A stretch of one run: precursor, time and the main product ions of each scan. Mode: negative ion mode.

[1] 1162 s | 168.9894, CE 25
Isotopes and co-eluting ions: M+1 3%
(54.6514,3)
(60.5993,3)
(110.7208,2)
(129.6771,3)
(140.4636,3)
(158.0614,3)
(168.9893,100)

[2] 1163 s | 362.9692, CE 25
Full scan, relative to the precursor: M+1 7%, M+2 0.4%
(118.9923,25)
(168.9893,78)
(202.0381,4)
(202.0788,100)
(202.1011,11)
(202.1076,5)
(202.1134,4)
(202.8890,4)
(318.9798,64)
(319.9838,3)

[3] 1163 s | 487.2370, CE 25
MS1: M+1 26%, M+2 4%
(150.9386,2)
(202.0504,7)
(202.0788,100)
(202.1011,10)
(202.1074,4)
(202.1136,3)
(202.8888,2)

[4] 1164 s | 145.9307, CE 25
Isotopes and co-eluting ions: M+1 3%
(53.9125,29)
(82.0164,30)
(83.0498,47)
(100.9333,100)
(101.0606,38)

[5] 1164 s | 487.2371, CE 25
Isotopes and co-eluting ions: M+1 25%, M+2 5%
(202.0381,3)
(202.0788,100)
(202.1012,10)
(202.1073,4)
(202.8885,3)

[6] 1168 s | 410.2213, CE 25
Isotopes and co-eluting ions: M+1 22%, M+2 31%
(202.0364,4)
(202.0443,4)
(202.0504,8)
(202.0788,100)
(202.1011,11)
(202.1141,2)
(202.8871,3)

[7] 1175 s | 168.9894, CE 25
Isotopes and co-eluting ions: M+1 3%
(63.9798,2)
(87.0579,3)
(113.8988,2)
(168.9893,100)

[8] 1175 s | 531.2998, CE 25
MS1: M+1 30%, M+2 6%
(202.0433,5)
(202.0788,100)
(202.1009,9)
(202.1078,5)
(202.8859,3)

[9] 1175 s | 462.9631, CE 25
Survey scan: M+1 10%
(168.9893,3)
(201.0709,2)
(202.0387,3)
(202.0426,2)
(202.0788,100)
(202.1011,10)
(202.1080,4)
(202.1124,2)
(418.9747,3)

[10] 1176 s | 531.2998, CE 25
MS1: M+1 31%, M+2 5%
(150.9349,2)
(202.0788,100)
(202.1012,8)
(202.1074,5)
(202.8868,3)
(531.3002,33)

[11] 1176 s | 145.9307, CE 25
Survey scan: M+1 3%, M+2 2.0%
(83.0498,60)
(100.9333,100)
(101.0606,65)
(112.9498,25)

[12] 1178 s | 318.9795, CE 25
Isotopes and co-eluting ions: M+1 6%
(118.9923,40)
(168.9893,100)
(202.0788,51)
(202.1010,6)
(202.1075,3)
(318.9798,65)

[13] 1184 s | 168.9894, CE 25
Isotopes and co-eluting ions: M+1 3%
(93.8673,2)
(108.8429,2)
(121.8579,3)
(168.9893,100)

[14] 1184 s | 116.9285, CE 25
(73.0291,12)
(99.9255,48)
(116.9282,100)

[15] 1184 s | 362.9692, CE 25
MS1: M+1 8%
(118.9923,16)
(150.9398,2)
(168.9893,56)
(169.9930,3)
(202.0788,100)
(202.1010,10)
(202.1080,6)
(202.1133,4)
(202.8861,4)
(318.9797,45)
(319.9824,3)

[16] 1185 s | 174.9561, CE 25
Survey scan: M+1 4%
(70.8998,11)
(118.9659,47)
(146.9610,100)
(174.9559,15)

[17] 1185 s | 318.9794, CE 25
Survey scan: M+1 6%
(118.9923,36)
(168.9893,100)
(202.0788,46)
(202.1011,6)
(202.1075,2)
(318.9798,69)

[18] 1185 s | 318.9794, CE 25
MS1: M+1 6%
(118.9923,42)
(150.9351,2)
(168.9893,100)
(169.9926,7)
(202.0788,85)
(202.1012,10)
(202.1075,5)
(202.8877,2)
(318.9797,65)

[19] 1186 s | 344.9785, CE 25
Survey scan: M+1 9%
(150.9397,3)
(202.0442,6)
(202.0502,6)
(202.0788,100)
(202.1010,10)
(202.1075,4)
(280.9841,2)

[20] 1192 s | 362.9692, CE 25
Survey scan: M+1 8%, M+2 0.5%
(118.9923,22)
(168.9893,63)
(169.9927,2)
(201.0712,2)
(202.0788,100)
(202.1012,13)
(202.1074,3)
(202.1137,5)
(202.8876,2)
(318.9798,72)
(319.9831,3)

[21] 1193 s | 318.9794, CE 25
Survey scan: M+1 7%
(118.9923,41)
(168.9893,100)
(202.0788,57)
(202.1011,6)
(202.1075,3)
(202.8873,2)
(318.9798,79)

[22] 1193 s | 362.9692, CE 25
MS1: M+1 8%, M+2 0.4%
(118.9923,15)
(150.9369,3)
(168.9893,50)
(169.9930,2)
(202.0788,100)
(202.1011,12)
(202.1073,5)
(202.1141,3)
(318.9797,40)
(319.9831,4)

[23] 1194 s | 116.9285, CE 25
(73.0291,13)
(99.0085,2)
(99.9255,48)
(116.9282,100)

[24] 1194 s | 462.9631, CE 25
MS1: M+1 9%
(168.9892,3)
(202.0443,4)
(202.0788,100)
(202.1012,10)
(202.1073,5)
(218.9866,3)

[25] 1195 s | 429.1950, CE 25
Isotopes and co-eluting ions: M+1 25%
(201.0712,2)
(202.0500,9)
(202.0788,100)
(202.1012,10)
(202.1141,2)
(202.8888,4)
(429.1966,2)

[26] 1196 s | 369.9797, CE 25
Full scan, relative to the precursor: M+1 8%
(202.0500,9)
(202.0788,100)
(202.1011,10)
(202.1142,5)
(218.9860,6)
(282.9487,3)

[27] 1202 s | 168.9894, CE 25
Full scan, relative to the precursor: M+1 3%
(90.8888,1)
(121.1389,1)
(159.9772,1)
(168.9893,100)

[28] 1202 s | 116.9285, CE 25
(73.0291,12)
(99.0085,2)
(99.9255,48)
(116.9282,100)

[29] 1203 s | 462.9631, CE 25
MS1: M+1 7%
(168.9893,2)
(202.0788,100)
(202.1013,10)
(202.1144,3)
(218.9861,3)

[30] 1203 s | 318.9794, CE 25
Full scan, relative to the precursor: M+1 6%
(118.9923,40)
(168.9893,100)
(202.0788,51)
(202.1012,6)
(202.1140,2)
(318.9798,94)

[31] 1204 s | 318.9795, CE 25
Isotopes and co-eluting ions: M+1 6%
(118.9924,39)
(168.9893,100)
(169.9928,5)
(202.0390,2)
(202.0427,4)
(202.0788,89)
(202.1012,11)
(202.1074,5)
(202.1129,2)
(318.9797,71)

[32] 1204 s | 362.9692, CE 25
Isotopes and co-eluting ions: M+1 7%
(118.9924,24)
(168.9893,73)
(202.0788,100)
(202.1007,10)
(202.1075,4)
(202.1140,3)
(202.8878,4)
(318.9798,62)
(319.0016,2)
(319.9830,3)

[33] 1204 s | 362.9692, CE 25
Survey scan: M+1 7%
(118.9924,14)
(168.9893,52)
(202.0788,100)
(202.1012,12)
(202.1075,6)
(202.1136,5)
(318.9798,55)
(319.9835,4)

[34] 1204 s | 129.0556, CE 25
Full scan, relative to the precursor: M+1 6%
(57.0337,29)
(57.7388,29)
(58.3590,30)
(68.5073,33)
(97.7707,28)
(124.8463,31)
(129.0556,100)

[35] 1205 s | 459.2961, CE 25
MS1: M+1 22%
(75.0084,2)
(85.0292,2)
(150.9391,2)
(202.0499,9)
(202.0788,100)
(202.1012,10)
(202.1140,3)

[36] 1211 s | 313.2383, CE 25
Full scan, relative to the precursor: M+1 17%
(202.0500,8)
(202.0788,100)
(202.1011,11)
(202.1143,4)
(202.8867,3)
(313.2388,17)

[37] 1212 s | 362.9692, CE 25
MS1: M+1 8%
(118.9923,24)
(168.9893,69)
(202.0788,100)
(202.1011,12)
(202.1073,5)
(202.1140,3)
(202.8885,2)
(318.9797,83)
(319.0016,3)
(319.9834,6)

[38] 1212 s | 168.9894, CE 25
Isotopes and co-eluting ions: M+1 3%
(58.9629,1)
(60.0441,1)
(67.0621,1)
(71.9541,1)
(80.1077,1)
(94.1143,1)
(106.1358,1)
(134.0795,2)
(143.0046,1)
(151.8772,2)
(168.9893,100)

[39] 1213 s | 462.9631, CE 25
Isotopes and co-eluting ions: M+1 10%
(168.9890,3)
(202.0433,6)
(202.0788,100)
(202.1012,11)
(202.1075,4)
(202.8847,2)
(218.9865,3)
(418.9744,2)

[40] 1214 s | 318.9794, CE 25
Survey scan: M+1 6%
(118.9923,38)
(168.9893,100)
(202.0788,52)
(202.0960,7)
(202.1008,5)
(202.1076,3)
(202.8877,2)
(318.9798,84)

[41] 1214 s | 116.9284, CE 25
(73.0291,12)
(99.9255,52)
(116.9282,100)

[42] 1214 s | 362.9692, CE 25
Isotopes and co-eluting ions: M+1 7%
(118.9923,18)
(168.9893,50)
(202.0788,100)
(202.1006,10)
(202.1076,5)
(318.9798,41)
(319.9825,2)

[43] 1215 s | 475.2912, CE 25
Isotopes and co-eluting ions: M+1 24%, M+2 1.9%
(113.0242,3)
(202.0384,3)
(202.0429,2)
(202.0788,100)
(202.1010,10)
(202.1079,4)
(202.1134,3)
(299.2591,4)
(475.2922,27)

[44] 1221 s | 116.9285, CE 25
(73.0291,12)
(74.0243,1)
(99.0085,1)
(99.9255,49)
(116.9282,100)

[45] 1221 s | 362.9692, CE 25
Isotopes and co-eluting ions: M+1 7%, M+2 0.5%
(118.9925,21)
(168.9894,75)
(202.0499,8)
(202.0788,100)
(202.1011,9)
(202.1139,3)
(202.8888,2)
(318.9795,67)
(319.9828,4)

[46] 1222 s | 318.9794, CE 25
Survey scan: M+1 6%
(118.9923,41)
(168.9893,100)
(169.9929,5)
(202.0788,94)
(202.1012,11)
(202.1075,4)
(202.1136,5)
(318.9798,64)

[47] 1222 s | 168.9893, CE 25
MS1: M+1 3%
(108.9000,2)
(115.9388,1)
(146.9202,1)
(149.0775,1)
(168.9893,100)

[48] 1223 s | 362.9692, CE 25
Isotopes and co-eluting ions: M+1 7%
(118.9923,16)
(168.9893,52)
(169.9925,3)
(202.0383,3)
(202.0788,100)
(202.1010,12)
(202.1075,4)
(202.1137,4)
(318.9798,50)
(319.9832,4)

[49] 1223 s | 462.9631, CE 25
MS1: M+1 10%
(168.9895,3)
(202.0500,9)
(202.0788,100)
(202.1012,11)
(202.1137,3)
(202.8877,3)
(218.9861,3)

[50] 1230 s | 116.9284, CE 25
(73.0291,10)
(99.0085,2)
(99.9255,52)
(116.9282,100)

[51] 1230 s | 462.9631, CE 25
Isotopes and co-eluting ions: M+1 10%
(150.9387,2)
(168.9894,2)
(202.0442,4)
(202.0504,6)
(202.0788,100)
(202.1011,11)
(202.1074,4)
(218.9859,2)

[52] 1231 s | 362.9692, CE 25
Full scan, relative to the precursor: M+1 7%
(118.9923,23)
(168.9893,67)
(202.0788,100)
(202.1009,10)
(202.1075,6)
(318.9798,79)
(319.0019,2)
(319.9828,4)

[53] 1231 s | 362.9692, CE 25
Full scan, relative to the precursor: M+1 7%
(118.9923,18)
(150.9406,2)
(168.9893,48)
(202.0788,100)
(202.1005,10)
(202.1078,6)
(202.8869,2)
(318.9798,57)
(319.9830,5)

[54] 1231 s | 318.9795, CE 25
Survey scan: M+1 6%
(118.9923,42)
(168.9893,100)
(169.9927,6)
(202.0503,3)
(202.0788,86)
(202.1008,8)
(202.1075,5)
(318.9797,77)

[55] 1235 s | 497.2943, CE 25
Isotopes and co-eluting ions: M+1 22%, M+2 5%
(96.9597,3)
(202.0788,100)
(202.1011,9)
(202.1074,5)
(202.8867,2)

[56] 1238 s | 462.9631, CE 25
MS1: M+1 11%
(168.9894,2)
(202.0444,4)
(202.0500,7)
(202.0788,100)
(202.1011,10)
(202.1075,4)
(202.8867,3)
(218.9861,3)
(418.9746,5)

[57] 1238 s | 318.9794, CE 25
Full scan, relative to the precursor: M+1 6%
(118.9923,38)
(168.9893,100)
(169.9927,5)
(202.0436,5)
(202.0788,84)
(202.1006,8)
(202.1076,4)
(202.1197,2)
(202.8886,2)
(318.9797,81)

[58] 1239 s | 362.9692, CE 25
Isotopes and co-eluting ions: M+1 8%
(118.9923,23)
(168.9893,69)
(202.0447,4)
(202.0788,100)
(202.1008,10)
(202.1074,5)
(202.1140,2)
(202.8872,4)
(318.9798,60)
(319.9821,2)

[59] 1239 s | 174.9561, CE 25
(70.0495,13)
(118.9660,41)
(129.9907,13)
(146.9610,100)
(150.9120,14)
(150.9191,19)
(150.9355,32)
(150.9433,19)

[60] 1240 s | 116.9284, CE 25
(73.0291,9)
(99.0084,1)
(99.9254,47)
(116.9282,100)

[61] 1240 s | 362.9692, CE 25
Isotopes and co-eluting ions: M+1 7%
(118.9924,16)
(150.9354,3)
(150.9417,2)
(168.9893,56)
(169.9927,2)
(202.0788,100)
(202.1010,10)
(202.1075,5)
(202.1136,4)
(318.9798,39)
(319.9829,2)

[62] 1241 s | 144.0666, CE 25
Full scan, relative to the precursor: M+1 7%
(100.9333,68)
(119.9815,21)
(144.0664,100)

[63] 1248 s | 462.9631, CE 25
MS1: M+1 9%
(168.9893,4)
(202.0448,3)
(202.0497,7)
(202.0788,100)
(202.1013,11)
(202.1072,4)
(202.1140,2)
(218.9872,3)
(418.9738,3)

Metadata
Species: Homo sapiens
MS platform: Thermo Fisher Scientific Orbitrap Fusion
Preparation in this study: Milk and stool extracted with ice-cold methanol (stool in methanol:water 1:1, bead-beaten), diluted 1:10; reversed-phase Luna C18 LC, Orbitrap Fusion, positive and negative mode, 120,000 resolution.
Clinical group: maternal vitamin D deficient (25-D <20 ng/mL)
Extract: methanol
Material: infant stool
This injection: sample source: Infant Stool MS Ionization; chromatography: Reversed phase; Phenomenex Luna C18 (100 mm x 1 mm, 3-micron, 100 angstrom Pore)
Study: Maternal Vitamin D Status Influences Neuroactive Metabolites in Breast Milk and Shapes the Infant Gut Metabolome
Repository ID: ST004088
